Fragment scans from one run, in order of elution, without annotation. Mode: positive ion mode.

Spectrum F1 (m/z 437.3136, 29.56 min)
peak_mz | Int.
100.1078 | 2
117.0622 | 1
119.0859 | 1
153.0649 | 3
154.0740 | 4
180.0516 | 1
181.0845 | 3
251.0499 | 14
252.0428 | 3
274.0623 | 2
279.1398 | 1
318.2419 | 1
357.1458 | 4
396.1187 | 1
398.1829 | 2
400.3244 | 1
415.2166 | 1
420.3377 | 2
421.3458 | 5
435.2665 | 2
435.3869 | 2
437.3129 | 100

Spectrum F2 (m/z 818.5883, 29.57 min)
peak_mz | Int.
103.0382 | 14
104.0351 | 14
282.6906 | 11
303.7678 | 10
317.2349 | 10
335.7641 | 11
369.3712 | 23
411.4002 | 11
427.2304 | 17
428.2393 | 19
429.1544 | 19
429.2827 | 48
431.3181 | 22
444.9821 | 12
613.4648 | 10
631.3866 | 12
719.4808 | 10
783.5396 | 13
802.5760 | 16
805.5446 | 18
813.1744 | 10
818.5917 | 100

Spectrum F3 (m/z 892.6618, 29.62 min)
peak_mz | Int.
133.0865 | 35
205.9199 | 30
310.2842 | 34
337.7518 | 35
342.0908 | 32
351.7549 | 28
354.1933 | 29
455.2859 | 32
468.3357 | 30
479.2626 | 31
504.4081 | 53
505.4289 | 76
506.2936 | 30
523.2871 | 32
574.3441 | 29
614.4489 | 30
680.4119 | 34
698.7959 | 30
699.5762 | 33
711.3938 | 30
876.6205 | 34
877.6385 | 100

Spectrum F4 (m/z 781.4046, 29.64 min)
peak_mz | Int.
251.0461 | 100
252.0476 | 21
292.0746 | 8
309.2856 | 4
311.3270 | 3
390.2388 | 9
390.3470 | 3
391.2049 | 59
391.3482 | 7
392.2041 | 14
392.3145 | 20
393.2851 | 21
394.3056 | 16
407.2993 | 3
413.1767 | 8
414.1844 | 7
425.2875 | 6
523.3735 | 3
600.5076 | 4
697.3902 | 4

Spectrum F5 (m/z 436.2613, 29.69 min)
peak_mz | Int.
95.0413 | 15
115.0513 | 10
119.0922 | 9
126.9773 | 9
153.0723 | 12
251.0498 | 100
252.0483 | 25
253.0547 | 13
269.2397 | 18
292.0691 | 8
296.2436 | 8
333.0782 | 8
357.1536 | 9
382.2849 | 11
385.3362 | 11
391.2126 | 8
393.2842 | 10
399.3109 | 17
418.3282 | 10
419.2784 | 13
421.3533 | 21
434.3163 | 16

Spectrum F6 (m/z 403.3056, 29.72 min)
peak_mz | Int.
101.0621 | 48
102.1278 | 30
111.1221 | 31
113.0762 | 28
129.0127 | 33
171.1535 | 35
173.1464 | 36
251.0654 | 27
255.1947 | 24
262.1326 | 31
272.0835 | 30
295.2215 | 56
296.2195 | 45
313.2619 | 34
333.2091 | 28
340.2059 | 36
367.2914 | 35
369.2511 | 26
384.3062 | 43
386.2997 | 25
401.2300 | 40
403.3079 | 100

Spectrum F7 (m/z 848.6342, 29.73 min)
peak_mz | Int.
117.0869 | 6
133.1078 | 6
281.1846 | 5
285.2758 | 5
286.2844 | 5
293.1933 | 4
329.2975 | 8
330.2959 | 4
366.7797 | 4
417.3420 | 4
459.4120 | 4
460.3572 | 6
461.2796 | 5
461.3638 | 6
486.2968 | 4
759.1217 | 4
815.4358 | 5
831.6017 | 16
832.5964 | 64
833.6144 | 24
844.5516 | 4
848.6294 | 100

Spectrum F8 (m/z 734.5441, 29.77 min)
peak_mz | Int.
121.0664 | 4
287.2414 | 3
291.2282 | 15
309.2232 | 4
311.3224 | 4
313.2002 | 7
335.2670 | 4
342.2975 | 4
344.3076 | 3
399.2334 | 10
443.2639 | 4
525.3743 | 37
526.3777 | 13
583.4091 | 6
677.4984 | 3
716.4965 | 3
717.5141 | 13
718.5220 | 10
719.5067 | 3
731.5275 | 12
732.5456 | 13
734.5374 | 100

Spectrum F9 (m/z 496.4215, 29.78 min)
peak_mz | Int.
106.0835 | 3
107.0770 | 4
110.0569 | 5
130.0288 | 4
270.2377 | 3
291.2378 | 8
301.2731 | 10
310.3180 | 3
358.1380 | 5
398.1695 | 4
402.3225 | 4
403.3350 | 5
405.3326 | 4
421.3560 | 3
422.3884 | 3
443.3572 | 7
477.3362 | 3
479.3795 | 9
480.3889 | 3
494.4040 | 7
494.5612 | 100
494.7973 | 4

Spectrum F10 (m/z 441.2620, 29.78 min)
peak_mz | Int.
93.0736 | 45
95.0497 | 43
105.0646 | 79
106.0727 | 100
107.1096 | 52
108.1160 | 46
109.0971 | 54
113.0285 | 45
121.0961 | 58
149.0931 | 48
286.0986 | 48
289.2179 | 45
291.2213 | 73
311.2993 | 44
357.1418 | 55
380.3362 | 67
389.3591 | 44
405.3138 | 69
421.3507 | 93
423.3640 | 60
425.3222 | 55
439.2790 | 80

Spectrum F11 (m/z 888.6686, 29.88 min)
peak_mz | Int.
277.7153 | 25
278.2086 | 27
282.6884 | 32
299.7176 | 25
307.2314 | 29
328.7437 | 25
330.2835 | 32
343.7694 | 29
351.2785 | 27
365.7691 | 29
373.2941 | 29
418.9400 | 28
461.3440 | 35
493.3598 | 28
500.3552 | 26
501.3654 | 100
502.3282 | 49
505.6693 | 26
640.4505 | 33
648.4062 | 26
659.3334 | 24
873.6065 | 44

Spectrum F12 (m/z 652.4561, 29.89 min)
peak_mz | Int.
109.1046 | 12
263.1664 | 5
265.1354 | 5
269.2479 | 11
283.2618 | 100
284.2701 | 16
307.2599 | 11
308.2925 | 6
380.3391 | 6
391.2302 | 6
407.3003 | 7
411.3505 | 11
415.3471 | 9
439.3433 | 6
465.3465 | 5
619.3894 | 5
633.4335 | 10
638.4537 | 5
649.4326 | 13
650.4435 | 12
650.6712 | 10
652.4530 | 21

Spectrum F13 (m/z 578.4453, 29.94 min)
peak_mz | Int.
117.0881 | 28
119.0695 | 38
291.2140 | 31
296.1005 | 27
297.1115 | 39
320.2264 | 24
349.2553 | 77
360.1368 | 50
389.1467 | 31
396.2211 | 38
407.3056 | 21
408.3260 | 35
432.1934 | 23
464.1412 | 26
478.1357 | 100
479.1326 | 32
487.2811 | 49
492.1458 | 35
503.2754 | 32
575.3575 | 28
576.3926 | 58
576.5541 | 45

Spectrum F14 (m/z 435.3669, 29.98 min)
peak_mz | Int.
95.0818 | 17
100.1090 | 49
105.0827 | 8
123.1137 | 8
125.1111 | 8
149.0158 | 12
152.0735 | 9
251.0452 | 100
269.2043 | 8
273.2043 | 8
284.0889 | 9
288.0249 | 9
296.2238 | 12
338.2804 | 12
352.3282 | 9
364.3602 | 22
381.3731 | 27
390.3101 | 11
416.2459 | 9
417.2994 | 10
419.3445 | 12
433.2843 | 18

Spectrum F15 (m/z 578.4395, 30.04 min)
peak_mz | Int.
101.0584 | 21
109.0952 | 22
115.0772 | 42
117.0904 | 97
262.1847 | 19
281.2459 | 17
291.2123 | 82
349.2538 | 59
366.3057 | 22
367.2670 | 25
371.1614 | 20
407.2967 | 100
408.2950 | 27
447.2965 | 17
465.3379 | 26
483.3432 | 36
531.4046 | 43
541.4017 | 21
559.3393 | 29
561.3732 | 23
575.3645 | 18
576.4228 | 39

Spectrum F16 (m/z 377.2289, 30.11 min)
peak_mz | Int.
91.0489 | 10
95.0867 | 7
96.0314 | 9
100.0728 | 20
103.0693 | 12
104.0607 | 6
106.0707 | 7
107.0813 | 8
111.0788 | 7
117.0558 | 7
119.0809 | 11
124.0763 | 12
156.1398 | 100
157.1359 | 13
172.1188 | 7
265.1013 | 7
266.2567 | 19
302.2691 | 7
329.3242 | 7
335.2607 | 7
340.2858 | 19
343.2757 | 24

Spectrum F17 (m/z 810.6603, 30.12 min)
peak_mz | Int.
117.0895 | 27
145.1241 | 52
255.2275 | 68
271.2108 | 26
289.2412 | 75
299.7238 | 23
349.2560 | 32
361.2848 | 41
377.2249 | 24
399.2225 | 21
407.2946 | 40
423.3039 | 100
424.2973 | 37
434.3653 | 29
437.3888 | 22
505.3943 | 46
506.4023 | 28
619.4321 | 22
649.5081 | 22
650.5096 | 27
677.4608 | 32
794.6279 | 43

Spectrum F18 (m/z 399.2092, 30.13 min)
peak_mz | Int.
97.0994 | 1
98.0900 | 1
98.9842 | 1
101.0857 | 1
117.0856 | 1
121.0976 | 1
277.2188 | 3
291.1947 | 1
292.2222 | 1
296.2242 | 2
300.1419 | 1
327.2533 | 1
357.1483 | 6
358.1753 | 1
359.1540 | 1
365.3349 | 2
380.3419 | 1
381.2183 | 1
383.2657 | 1
397.2904 | 2
397.4136 | 1
399.2083 | 100

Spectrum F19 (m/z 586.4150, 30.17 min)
peak_mz | Int.
117.0587 | 4
283.2626 | 100
284.2660 | 26
289.2206 | 4
299.2502 | 11
300.2711 | 6
309.1949 | 6
327.2856 | 18
353.2191 | 4
354.3731 | 5
355.3681 | 6
369.3750 | 4
371.2217 | 11
372.2341 | 7
382.4072 | 8
383.4134 | 5
417.2411 | 5
549.4142 | 4
550.4099 | 4
551.4930 | 11
552.4841 | 6
584.4478 | 7

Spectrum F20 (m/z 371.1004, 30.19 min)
peak_mz | Int.
101.0622 | 12
103.0894 | 18
105.0675 | 8
106.0832 | 25
119.0726 | 6
150.0560 | 6
285.0195 | 14
299.0661 | 7
310.0126 | 9
311.3026 | 20
324.3303 | 12
335.2883 | 23
337.2200 | 8
339.2828 | 7
352.2630 | 6
354.2907 | 12
355.0666 | 26
355.2670 | 7
356.2672 | 11
368.4115 | 22
369.2930 | 67
369.4208 | 100

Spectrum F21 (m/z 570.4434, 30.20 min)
peak_mz | Int.
109.0972 | 10
118.0831 | 13
255.1325 | 18
272.1649 | 27
273.1484 | 31
290.1703 | 15
298.3433 | 11
371.2337 | 13
425.3783 | 33
426.3596 | 76
427.3582 | 31
443.3741 | 24
535.3964 | 22
542.4445 | 42
543.4527 | 15
552.4359 | 93
553.4276 | 67
554.4293 | 20
567.6196 | 54
568.4841 | 12
568.6225 | 26
570.4407 | 100

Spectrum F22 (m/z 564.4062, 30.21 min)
peak_mz | Int.
133.0861 | 5
283.2619 | 100
284.2668 | 16
298.3440 | 8
299.3515 | 3
309.2830 | 4
327.2867 | 4
357.1425 | 5
562.1187 | 5
562.5563 | 3
564.4125 | 5

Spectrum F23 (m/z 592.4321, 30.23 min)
peak_mz | Int.
105.0646 | 1
107.0840 | 2
109.0982 | 2
121.1050 | 2
141.1104 | 2
281.2874 | 2
283.2237 | 2
291.2226 | 1
295.2661 | 2
310.3148 | 2
349.1756 | 2
393.3098 | 2
401.2922 | 2
427.3026 | 2
455.3037 | 3
469.4989 | 1
562.4115 | 1
574.4005 | 1
576.3748 | 2
589.4028 | 2
590.4628 | 3
592.4270 | 100

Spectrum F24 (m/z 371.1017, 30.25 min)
peak_mz | Int.
106.0856 | 100
107.0786 | 8
266.9925 | 14
268.9771 | 12
283.0379 | 7
285.0102 | 25
286.0019 | 12
299.0734 | 5
304.0419 | 5
311.2937 | 60
312.2968 | 21
324.3165 | 7
325.3255 | 6
335.2786 | 6
354.3341 | 22
355.0680 | 36
356.0734 | 19
356.2788 | 9
357.0642 | 7
368.4245 | 13
369.2810 | 31
369.4203 | 48

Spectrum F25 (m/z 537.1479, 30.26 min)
peak_mz | Int.
266.9995 | 7
268.9702 | 6
269.9867 | 7
281.0479 | 17
283.0274 | 10
285.0091 | 25
286.0065 | 8
297.0839 | 7
299.0710 | 8
299.2761 | 7
303.0151 | 6
327.2061 | 28
355.0672 | 100
356.0685 | 33
357.0714 | 22
358.0771 | 11
371.0998 | 31
372.0992 | 11
373.0779 | 7
534.4745 | 7
535.3612 | 21
535.5127 | 24

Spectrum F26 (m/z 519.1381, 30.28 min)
peak_mz | Int.
100.0820 | 13
109.0962 | 20
117.0646 | 17
130.1536 | 63
131.1596 | 13
176.0972 | 14
270.0748 | 73
288.0833 | 100
298.1676 | 12
298.3375 | 11
309.2883 | 12
330.1447 | 18
353.2071 | 21
374.1252 | 16
383.2806 | 15
387.1281 | 12
404.1291 | 23
416.0479 | 11
503.3244 | 12
516.4473 | 21
517.2499 | 18
517.4623 | 22

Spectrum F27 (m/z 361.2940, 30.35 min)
peak_mz | Int.
103.0340 | 8
105.0645 | 8
108.0381 | 11
135.0770 | 10
250.2455 | 8
260.1120 | 100
261.1143 | 18
262.1157 | 9
274.0898 | 8
275.1226 | 14
277.0461 | 8
306.2973 | 8
311.2286 | 8
316.2404 | 7
325.3084 | 7
329.2788 | 7
341.2773 | 14
342.2124 | 31
344.1964 | 10
345.2675 | 10
347.2891 | 13
359.2591 | 17

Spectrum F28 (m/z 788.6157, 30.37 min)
peak_mz | Int.
97.0530 | 4
113.0647 | 4
291.2150 | 4
303.1878 | 5
369.3585 | 9
379.2638 | 4
399.2302 | 7
405.3140 | 4
407.3153 | 6
423.3040 | 4
483.3484 | 4
499.2948 | 4
525.3683 | 8
557.3987 | 4
576.0676 | 4
583.4219 | 4
710.1248 | 3
730.9973 | 4
771.5718 | 18
772.5706 | 13
773.5967 | 6
788.6088 | 100

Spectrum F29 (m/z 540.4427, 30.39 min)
peak_mz | Int.
107.0810 | 6
133.0835 | 14
283.1731 | 8
283.2579 | 26
285.2806 | 17
286.2703 | 5
292.0631 | 7
327.1981 | 40
328.2038 | 6
329.3022 | 18
330.2946 | 9
402.9790 | 6
418.9963 | 10
427.3493 | 7
489.0533 | 13
490.0492 | 5
491.0510 | 9
523.4192 | 100
524.4250 | 25
538.3596 | 6
538.5907 | 75
540.4452 | 19

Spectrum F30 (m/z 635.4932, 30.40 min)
peak_mz | Int.
95.0862 | 11
107.0853 | 10
117.0854 | 17
270.2169 | 9
291.2184 | 8
298.7426 | 11
307.2559 | 8
308.2398 | 9
311.2889 | 9
312.2978 | 15
324.2304 | 9
328.2615 | 10
371.2368 | 13
381.2599 | 8
423.3394 | 8
426.3266 | 8
463.3491 | 18
482.3719 | 11
521.4140 | 17
556.4241 | 8
617.4180 | 14
633.4429 | 100

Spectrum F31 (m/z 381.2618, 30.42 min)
peak_mz | Int.
87.0385 | 8
100.0699 | 10
105.0548 | 11
106.0309 | 9
163.0832 | 9
239.0834 | 8
289.1597 | 8
291.1918 | 9
295.2158 | 26
297.1867 | 11
317.3123 | 8
329.3003 | 8
335.1508 | 11
337.0446 | 8
337.3371 | 10
343.2750 | 19
347.1643 | 12
361.2754 | 10
365.2352 | 10
379.1832 | 10
379.3056 | 16
381.2649 | 100

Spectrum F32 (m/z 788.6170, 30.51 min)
peak_mz | Int.
289.2329 | 31
291.2271 | 45
307.2537 | 28
309.3161 | 25
311.3133 | 50
316.7483 | 24
347.2768 | 44
349.2551 | 25
367.2812 | 27
369.3680 | 50
385.3063 | 28
397.3516 | 25
407.2946 | 33
427.4193 | 40
463.3847 | 23
465.3328 | 28
525.3756 | 100
536.6080 | 38
541.3779 | 27
771.5812 | 84
772.5801 | 82
773.5742 | 34

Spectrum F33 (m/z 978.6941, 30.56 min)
peak_mz | Int.
125.1284 | 7
283.2632 | 100
284.2638 | 41
302.1187 | 7
343.3559 | 7
371.2369 | 10
401.1209 | 7
413.3250 | 7
414.3117 | 8
441.1458 | 7
451.2464 | 7
463.3041 | 7
523.2843 | 7
530.3667 | 10
535.3173 | 7
539.7342 | 7
560.1393 | 7
563.3983 | 8
810.6805 | 7
824.5099 | 8
847.5167 | 7
978.6913 | 43

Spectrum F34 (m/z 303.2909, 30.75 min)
peak_mz | Int.
85.0729 | 40
90.9715 | 42
106.0717 | 62
107.0687 | 100
110.0811 | 88
254.2108 | 56
271.1976 | 52
272.9309 | 44
284.1722 | 65
285.1819 | 60

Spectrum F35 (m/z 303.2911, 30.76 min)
peak_mz | Int.
89.0562 | 30
95.0836 | 47
107.0711 | 100
109.9719 | 7
110.0569 | 58
271.1509 | 25

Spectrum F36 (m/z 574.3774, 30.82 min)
peak_mz | Int.
101.0682 | 100
102.1246 | 17
273.1382 | 3
301.1324 | 4
426.3330 | 4
571.4586 | 4
572.4616 | 8

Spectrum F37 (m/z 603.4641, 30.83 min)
peak_mz | Int.
105.0653 | 4
117.0914 | 6
130.1588 | 100
131.1626 | 7
133.0854 | 4
271.1740 | 3
287.2337 | 4
291.2193 | 5
311.3012 | 3
452.3520 | 4
529.3685 | 3
584.4753 | 3
585.4501 | 6
601.4161 | 4

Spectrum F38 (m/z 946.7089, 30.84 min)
peak_mz | Int.
99.0773 | 4
115.0775 | 4
133.0854 | 4
306.1221 | 24
307.1320 | 6
348.7738 | 4
362.1887 | 71
363.1913 | 37
364.1838 | 5
382.7066 | 6
389.2826 | 4
418.2428 | 48
419.2535 | 16
457.3504 | 4
465.3159 | 7
471.4872 | 4
474.3137 | 100
475.3140 | 62
476.3425 | 16
478.3260 | 6
482.8535 | 4
580.6087 | 4

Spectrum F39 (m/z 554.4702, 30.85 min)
peak_mz | Int.
117.0885 | 22
257.2443 | 24
283.2601 | 100
284.2639 | 55
299.3460 | 27
301.2802 | 77
302.2726 | 21
311.2788 | 25
315.2976 | 17
355.0599 | 24
363.3151 | 17
371.1064 | 41
403.3519 | 17
411.3516 | 29
517.3822 | 17
537.4291 | 98
538.4257 | 25
539.4092 | 66
551.3573 | 19
551.6299 | 93
552.4581 | 46
552.6044 | 76

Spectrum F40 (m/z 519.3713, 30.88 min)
peak_mz | Int.
91.0504 | 5
107.0841 | 5
270.0776 | 7
270.3112 | 12
288.0853 | 13
296.3294 | 12
299.2383 | 5
300.0749 | 4
306.1271 | 13
330.1271 | 5
362.1855 | 19
363.1856 | 6
418.2458 | 67
419.2534 | 12
420.2399 | 8
474.3111 | 100
475.3127 | 22
476.3125 | 10
516.4216 | 9
517.3475 | 12
517.4677 | 6
519.3728 | 16

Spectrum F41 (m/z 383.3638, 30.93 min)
peak_mz | Int.
93.0638 | 4
99.0892 | 98
100.0741 | 100
117.0991 | 22
123.1200 | 5
127.0687 | 5
324.3212 | 94
325.3324 | 26
338.3508 | 27
338.8735 | 4
339.3617 | 5
343.2995 | 5
346.1654 | 4
349.3095 | 20
355.3691 | 61
356.3749 | 20
357.3846 | 14
364.3127 | 10
365.3558 | 12
366.3334 | 6
368.2769 | 5
383.3674 | 31

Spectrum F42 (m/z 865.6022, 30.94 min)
peak_mz | Int.
100.0757 | 62
118.0919 | 73
133.1098 | 47
271.7317 | 52
285.2302 | 55
292.0710 | 46
306.7565 | 78
307.7553 | 53
311.2958 | 65
328.3011 | 63
336.7695 | 57
338.8997 | 50
350.7661 | 100
357.2894 | 90
357.7766 | 47
383.3156 | 48
425.8027 | 88
445.3280 | 66
466.3355 | 50
481.8884 | 54
491.3715 | 52
542.1503 | 94

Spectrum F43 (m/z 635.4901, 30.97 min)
peak_mz | Int.
95.0829 | 19
115.0974 | 25
117.0904 | 40
269.7184 | 21
270.7157 | 28
289.2311 | 31
291.2149 | 100
311.2891 | 36
347.2760 | 47
349.2628 | 25
350.2630 | 19
365.2835 | 21
405.3103 | 61
407.2942 | 23
424.3314 | 19
425.3230 | 25
463.3709 | 44
482.3640 | 23
540.4027 | 30
599.4332 | 20
617.4246 | 20
619.4819 | 27

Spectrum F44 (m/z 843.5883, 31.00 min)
peak_mz | Int.
115.0673 | 100
121.0966 | 61
283.2512 | 81
291.2267 | 63
306.7366 | 70
311.2915 | 80
313.3104 | 75
343.7675 | 54
349.2520 | 94
350.7577 | 94
357.3334 | 67
397.2312 | 56
402.3042 | 55
441.2885 | 60
455.2498 | 60
467.2244 | 64
474.3760 | 57
580.5231 | 57
769.4987 | 59
811.5268 | 54
812.1721 | 55
826.6152 | 61

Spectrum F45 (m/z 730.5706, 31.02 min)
peak_mz | Int.
117.0833 | 2
284.7245 | 2
290.1672 | 1
291.7370 | 1
292.2301 | 1
301.2803 | 2
306.7386 | 2
307.2288 | 2
309.2122 | 1
315.7544 | 1
328.2585 | 1
335.7508 | 3
364.7716 | 1
365.7645 | 1
367.2209 | 1
369.3647 | 3
427.3991 | 1
583.4421 | 1
711.5369 | 1
713.5402 | 1
728.5870 | 6
730.5671 | 100

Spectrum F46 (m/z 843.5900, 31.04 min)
peak_mz | Int.
133.0817 | 100
273.2351 | 42
277.7122 | 74
278.2139 | 55
283.2614 | 74
284.2615 | 43
311.2898 | 98
313.3047 | 58
321.7480 | 39
328.7454 | 94
329.2683 | 48
350.7627 | 85
364.2897 | 90
365.7639 | 39
375.2758 | 44
378.2105 | 46
394.7732 | 46
410.9503 | 43
518.3377 | 43
615.4851 | 40
836.0752 | 74
843.5828 | 63

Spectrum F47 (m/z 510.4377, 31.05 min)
peak_mz | Int.
301.2710 | 3
508.5784 | 100

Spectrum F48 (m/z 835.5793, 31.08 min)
peak_mz | Int.
133.0855 | 12
279.7081 | 7
305.7428 | 7
311.2952 | 100
312.3118 | 22
313.2976 | 7
328.7493 | 7
341.3403 | 15
349.2537 | 9
355.0527 | 9
401.7836 | 9
445.2015 | 7
453.5035 | 8
465.3275 | 8
475.2882 | 7
483.0686 | 8
483.8839 | 7
503.3615 | 7
591.5310 | 8
606.4203 | 7
619.3400 | 7
791.5419 | 7

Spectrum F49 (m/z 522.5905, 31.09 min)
peak_mz | Int.
105.0690 | 1
130.1569 | 1
270.0770 | 3
270.3122 | 2
288.0844 | 7
289.0879 | 2
298.3467 | 1
303.1756 | 1
330.1438 | 1
344.0799 | 2
374.1301 | 1
388.2622 | 1
404.1298 | 2
421.3539 | 1
433.3580 | 1
444.3090 | 1
481.2631 | 1
503.3088 | 1
520.1692 | 3
520.3643 | 3
520.5824 | 12
522.5950 | 100

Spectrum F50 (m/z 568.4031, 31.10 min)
peak_mz | Int.
102.1202 | 4
267.2672 | 3
298.3439 | 17
327.1939 | 4
364.3147 | 6
371.2303 | 6
400.3207 | 4
411.3530 | 4
534.4243 | 5
552.4178 | 4
553.4736 | 3
565.6099 | 17
566.4119 | 9
566.6182 | 100

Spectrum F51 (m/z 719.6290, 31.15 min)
peak_mz | Int.
97.0696 | 2
109.0955 | 3
115.0860 | 17
116.0672 | 6
291.2758 | 1
297.2354 | 4
342.7648 | 1
349.1883 | 2
371.1570 | 2
377.1989 | 5
405.3485 | 6
406.3360 | 5
407.3350 | 1
423.3618 | 3
424.3571 | 2
437.3360 | 1
701.6068 | 4
702.6134 | 3
705.4767 | 1
716.5707 | 3
717.5375 | 3
719.6273 | 100

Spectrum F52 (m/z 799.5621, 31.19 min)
peak_mz | Int.
115.0727 | 13
117.0880 | 20
133.0852 | 22
265.1639 | 14
292.7087 | 15
295.6913 | 16
310.1946 | 11
311.2909 | 14
313.3064 | 16
314.3197 | 12
317.7148 | 10
319.7498 | 11
321.7413 | 9
341.7714 | 10
357.3298 | 18
363.7838 | 10
385.8173 | 12
420.9683 | 10
791.0344 | 16
791.5544 | 24
792.0359 | 23
799.5584 | 100

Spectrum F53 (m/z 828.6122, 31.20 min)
peak_mz | Int.
97.0576 | 5
283.2992 | 5
299.2346 | 5
309.2782 | 100
310.2788 | 22
357.8209 | 5
370.3661 | 5
379.7580 | 5
396.8383 | 9
399.3654 | 5
409.3631 | 5
416.8114 | 6
439.1366 | 11
441.1371 | 5
441.3290 | 5
459.2834 | 6
551.4913 | 5
777.5070 | 5
811.5773 | 18
812.5599 | 28
813.5834 | 6
815.4696 | 5

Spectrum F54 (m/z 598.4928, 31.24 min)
peak_mz | Int.
95.0804 | 13
107.0789 | 14
272.1685 | 10
279.1740 | 7
285.2788 | 30
329.3018 | 35
330.3113 | 14
362.3076 | 6
385.2296 | 7
415.2567 | 21
479.3743 | 8
523.4124 | 25
524.4108 | 9
541.4135 | 7
547.4277 | 8
563.4477 | 12
581.4577 | 63
582.4556 | 31
583.4468 | 18
596.3897 | 21
596.6091 | 12
598.4865 | 100

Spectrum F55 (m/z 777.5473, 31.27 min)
peak_mz | Int.
133.0861 | 14
283.1765 | 5
295.6954 | 5
309.2044 | 12
313.3109 | 13
341.3354 | 5
341.7758 | 10
353.2039 | 5
355.2131 | 5
357.3417 | 13
358.3258 | 5
385.8015 | 5
397.2465 | 8
401.3614 | 5
407.8087 | 4
429.8209 | 5
656.9092 | 7
769.0327 | 13
769.5298 | 17
770.0243 | 14
770.5098 | 6
777.5444 | 100

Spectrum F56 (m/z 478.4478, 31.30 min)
peak_mz | Int.
107.0841 | 15
109.0988 | 21
117.0875 | 15
125.1315 | 15
164.0743 | 12
255.2611 | 14
313.3145 | 37
315.2787 | 10
336.2669 | 10
356.3039 | 10
373.2510 | 10
382.0735 | 10
383.3408 | 13
403.3248 | 14
423.3514 | 17
427.3543 | 12
439.1371 | 100
440.1370 | 17
441.1155 | 23
459.2869 | 21
460.3559 | 10
476.3307 | 34

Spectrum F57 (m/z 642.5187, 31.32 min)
peak_mz | Int.
95.0823 | 1
101.0546 | 1
117.0905 | 2
265.1651 | 1
283.2615 | 1
301.2740 | 8
302.2771 | 1
309.1878 | 2
327.2186 | 1
353.2137 | 1
415.2466 | 1
459.2885 | 1
483.3704 | 1
495.3864 | 3
535.4071 | 1
623.5004 | 2
625.4802 | 4
626.4853 | 1
627.4842 | 1
628.4454 | 1
640.5507 | 2
642.5126 | 100

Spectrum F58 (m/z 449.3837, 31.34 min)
peak_mz | Int.
133.0878 | 16
239.7398 | 10
269.2311 | 10
271.2032 | 11
278.0911 | 11
283.2580 | 100
299.1587 | 11
314.2727 | 11
315.2810 | 15
327.0767 | 10
339.3065 | 11
351.2505 | 10
388.3254 | 11
391.3109 | 10
395.3087 | 12
399.3194 | 66
404.3379 | 10
416.3482 | 10
417.3344 | 29
433.3086 | 12
435.3553 | 43
447.3723 | 16

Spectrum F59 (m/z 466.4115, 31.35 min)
peak_mz | Int.
111.1402 | 5
119.0833 | 12
131.1004 | 11
257.2387 | 15
283.1761 | 13
293.2034 | 6
299.9255 | 5
311.2636 | 19
315.2882 | 100
316.2923 | 24
364.2981 | 6
373.3222 | 7
429.3130 | 32
430.2922 | 10
431.0761 | 6
431.3349 | 9
447.3528 | 6
448.4081 | 6
449.3705 | 33
450.3658 | 6
464.3194 | 9
464.4146 | 11

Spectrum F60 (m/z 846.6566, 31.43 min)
peak_mz | Int.
117.0889 | 22
285.0036 | 12
291.2361 | 12
291.7348 | 15
300.7232 | 11
309.1977 | 15
313.7675 | 14
314.2477 | 13
328.7438 | 13
335.7788 | 12
336.2676 | 11
347.2870 | 13
350.7620 | 23
365.7696 | 14
371.0975 | 22
394.7819 | 17
423.8109 | 20
427.4175 | 12
431.8134 | 11
433.3273 | 12
830.6062 | 32
846.6514 | 100

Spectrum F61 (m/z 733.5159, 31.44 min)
peak_mz | Int.
117.0906 | 8
133.0829 | 14
295.6863 | 7
296.1855 | 7
309.1877 | 13
311.3229 | 8
313.3091 | 21
319.7640 | 9
341.7741 | 8
342.2751 | 7
353.2127 | 8
357.3358 | 14
363.7863 | 9
364.2802 | 7
369.3730 | 11
385.7929 | 7
612.8716 | 8
613.3727 | 6
725.0008 | 26
725.5042 | 24
726.0043 | 13
733.5153 | 100

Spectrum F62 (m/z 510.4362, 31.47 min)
peak_mz | Int.
103.0671 | 7
117.0890 | 13
127.1434 | 11
133.0824 | 16
279.1747 | 14
280.1791 | 12
283.1763 | 14
285.2765 | 43
286.2856 | 10
297.1909 | 27
327.1984 | 13
329.3030 | 74
330.3285 | 11
391.3450 | 12
435.3694 | 42
437.3724 | 8
475.3714 | 11
493.4059 | 100
494.4084 | 34
495.3839 | 18
508.3738 | 29
508.5777 | 87

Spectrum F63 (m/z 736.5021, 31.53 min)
peak_mz | Int.
117.0877 | 15
133.0822 | 19
265.1545 | 11
295.6866 | 11
309.1966 | 17
309.2664 | 13
311.3140 | 14
313.3043 | 28
341.7801 | 17
342.7752 | 10
353.2157 | 12
357.3381 | 27
369.3614 | 20
397.2473 | 12
613.3743 | 14
724.9880 | 11
725.5024 | 28
726.0056 | 17
733.5162 | 36
734.0178 | 100
734.5223 | 49
736.5039 | 31

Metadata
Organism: Bacteria (unidentified marine isolate)
Instrument: micrOTOF-Q II
Run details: insecticidal activity class: C; extract: ethyl acetate; material: bacterial culture extract; method: C18 reverse phase, ESI positive, micrOTOF-Q II; medium: A1 liquid medium
Study: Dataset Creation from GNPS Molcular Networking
